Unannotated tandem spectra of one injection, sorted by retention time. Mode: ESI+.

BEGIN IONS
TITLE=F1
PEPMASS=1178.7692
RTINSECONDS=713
974.828 5
838.818 12
770.852 30
770.789 7
702.869 33
702.803 10
634.870 37
634.784 6
568.869 6
566.874 39
499.911 7
498.902 53
498.801 7
431.882 9
430.908 95
430.827 6
363.927 13
362.925 50
362.866 6
336.865 7
298.032 7
294.941 6
294.913 6
270.978 18
227.954 5
226.950 100
200.956 7
158.956 10
END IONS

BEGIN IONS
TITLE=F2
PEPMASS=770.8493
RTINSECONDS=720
430.906 5
362.921 12
294.936 9
226.949 100
158.964 17
END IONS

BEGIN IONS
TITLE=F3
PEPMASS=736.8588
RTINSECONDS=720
673.588 5
670.613 4
430.895 9
362.917 23
294.941 11
270.979 4
226.951 100
200.942 4
158.966 13
END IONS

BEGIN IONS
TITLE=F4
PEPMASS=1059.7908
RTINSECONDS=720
719.835 11
676.878 6
584.913 6
583.878 9
566.890 5
556.859 6
515.997 6
515.889 6
514.913 6
447.902 12
447.840 5
430.908 19
362.920 40
362.884 8
336.925 9
312.025 5
311.926 5
294.944 11
270.970 5
243.944 10
243.923 8
227.946 11
226.949 100
226.906 6
216.919 10
169.074 5
158.957 14
134.998 11
END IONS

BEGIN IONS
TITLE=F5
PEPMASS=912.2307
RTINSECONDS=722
640.533 5
609.863 5
566.861 8
498.908 15
474.945 7
448.949 5
431.911 12
430.883 9
404.918 6
369.851 5
366.950 5
363.925 8
362.932 24
336.929 12
301.215 5
287.049 5
228.958 6
227.952 15
226.949 100
200.950 21
158.961 17
135.005 19
END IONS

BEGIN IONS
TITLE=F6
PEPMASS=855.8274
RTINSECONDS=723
566.874 4
518.878 5
447.902 12
430.908 6
380.943 5
379.895 5
378.919 4
362.902 10
312.033 5
294.932 9
270.952 5
244.959 4
243.943 22
242.923 4
228.957 7
227.961 5
226.952 100
226.902 7
216.920 5
200.951 8
175.956 6
174.947 6
158.967 15
END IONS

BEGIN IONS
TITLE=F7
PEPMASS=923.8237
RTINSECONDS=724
586.949 7
583.889 5
566.889 6
515.891 5
514.885 6
498.904 12
472.886 6
447.900 23
446.911 6
430.911 14
379.912 10
362.928 26
362.880 6
324.913 4
311.926 8
310.933 5
298.022 5
294.939 10
270.987 9
270.964 7
245.044 4
243.948 17
227.953 10
226.950 100
226.883 7
216.903 5
200.950 14
158.966 13
END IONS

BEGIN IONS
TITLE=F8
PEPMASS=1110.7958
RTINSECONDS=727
770.856 10
703.850 6
702.853 17
702.776 6
635.884 7
634.877 24
566.905 13
566.868 12
566.811 5
542.994 5
499.899 9
498.893 27
432.894 5
431.916 9
430.915 73
421.884 6
420.877 7
406.940 8
363.919 6
362.925 59
352.896 6
294.938 27
294.904 6
243.098 5
227.947 7
226.951 100
216.913 6
158.965 23
END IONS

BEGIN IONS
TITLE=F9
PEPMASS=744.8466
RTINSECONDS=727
430.927 5
404.902 7
336.926 17
270.978 19
268.955 5
243.958 4
226.950 30
216.923 7
204.070 4
202.990 5
200.952 100
184.074 24
158.965 11
149.004 5
135.000 20
107.970 6
END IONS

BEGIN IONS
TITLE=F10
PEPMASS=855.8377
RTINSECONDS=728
720.637 5
447.899 13
447.832 5
430.890 9
420.886 5
379.915 17
378.913 11
362.930 16
336.911 6
336.880 4
311.931 16
310.922 7
294.943 8
244.967 6
243.943 25
243.908 7
242.945 4
228.946 5
226.948 100
200.949 11
174.951 9
159.972 5
158.958 11
135.001 4
END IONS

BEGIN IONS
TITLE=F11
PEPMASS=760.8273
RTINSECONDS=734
560.264 7
540.884 4
472.899 4
422.868 4
420.880 7
404.913 7
362.928 8
352.894 16
336.927 13
227.955 5
226.952 100
218.920 7
216.922 40
200.954 16
158.963 27
END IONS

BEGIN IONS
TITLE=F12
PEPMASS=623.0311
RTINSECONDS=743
623.027 92
559.012 6
558.020 30
540.992 11
539.999 100
539.892 5
478.969 5
477.990 35
475.996 20
457.962 6
455.987 24
455.943 6
416.950 5
415.968 22
413.979 17
411.969 6
395.975 5
393.969 20
373.962 7
371.972 7
353.928 6
351.954 10
331.946 15
327.955 7
291.941 7
290.930 8
289.950 8
287.951 5
END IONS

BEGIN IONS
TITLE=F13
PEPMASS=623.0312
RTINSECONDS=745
623.032 100
558.017 31
541.014 13
540.007 84
478.984 6
477.992 46
475.992 23
457.978 9
456.990 5
455.980 27
415.971 13
413.974 16
395.959 6
393.969 29
353.953 7
351.955 18
333.944 5
331.957 11
329.962 5
311.954 5
291.944 11
289.941 10
287.945 8
269.938 5
247.932 5
245.933 7
206.967 5
125.992 7
END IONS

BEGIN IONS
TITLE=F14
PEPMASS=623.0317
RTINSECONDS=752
623.030 95
559.017 5
558.015 35
541.005 13
540.005 100
477.987 43
475.993 23
475.928 4
457.976 10
455.990 16
415.971 19
413.978 18
393.969 25
373.964 6
353.956 5
351.965 8
349.963 6
333.956 5
331.952 15
329.955 5
291.940 6
290.923 5
289.946 7
125.992 5
END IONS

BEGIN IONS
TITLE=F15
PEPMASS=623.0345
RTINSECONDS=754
623.032 97
559.014 5
558.015 38
541.004 11
540.007 100
539.884 4
478.995 9
477.990 42
476.991 5
475.994 30
457.984 9
455.986 28
415.972 16
413.978 15
393.966 22
391.981 4
373.963 5
353.960 6
351.956 11
333.948 5
331.954 16
329.960 6
309.952 4
291.943 5
290.921 7
289.944 9
287.948 7
125.990 5
END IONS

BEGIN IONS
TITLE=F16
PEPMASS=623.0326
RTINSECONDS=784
623.032 83
559.022 5
558.017 34
541.011 12
540.007 100
478.988 4
477.990 39
476.993 5
475.991 23
457.980 6
455.991 21
415.973 13
413.978 16
395.968 4
393.969 24
353.956 5
351.957 9
331.954 11
329.958 5
311.951 5
291.939 4
289.942 9
287.948 5
269.938 5
END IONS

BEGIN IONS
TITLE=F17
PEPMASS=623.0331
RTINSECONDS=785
623.031 88
559.015 4
558.016 33
541.008 11
540.006 100
478.990 5
477.988 36
475.994 22
457.979 6
455.987 21
415.970 14
413.977 16
395.964 7
393.969 26
353.953 6
351.961 8
333.943 4
331.951 10
329.960 4
289.943 8
269.938 5
125.991 5
END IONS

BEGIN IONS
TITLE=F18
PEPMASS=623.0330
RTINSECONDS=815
623.031 94
558.017 34
541.009 13
540.007 100
478.992 5
477.989 42
475.992 26
457.983 7
455.989 19
416.963 4
415.971 14
413.977 14
395.961 4
393.972 27
373.962 4
353.951 6
351.958 11
333.952 5
331.954 14
329.959 4
290.933 4
289.945 9
287.946 5
269.937 5
204.976 4
END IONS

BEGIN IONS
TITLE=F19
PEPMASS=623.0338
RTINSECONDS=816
623.033 90
558.015 33
541.008 12
540.006 100
478.991 5
477.986 42
475.994 21
457.986 7
455.986 21
415.972 12
414.964 4
413.980 15
393.970 26
373.963 5
351.959 9
331.955 11
329.960 4
309.952 4
291.941 5
290.930 5
289.940 8
269.939 4
END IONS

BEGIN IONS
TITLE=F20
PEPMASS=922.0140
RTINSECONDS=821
922.010 100
789.997 5
644.015 5
301.147 8
END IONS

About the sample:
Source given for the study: animalia
Instrument: maXis
Preparation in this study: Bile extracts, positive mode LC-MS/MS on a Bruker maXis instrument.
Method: positive mode LC-MS/MS, maXis
Material: bile
Data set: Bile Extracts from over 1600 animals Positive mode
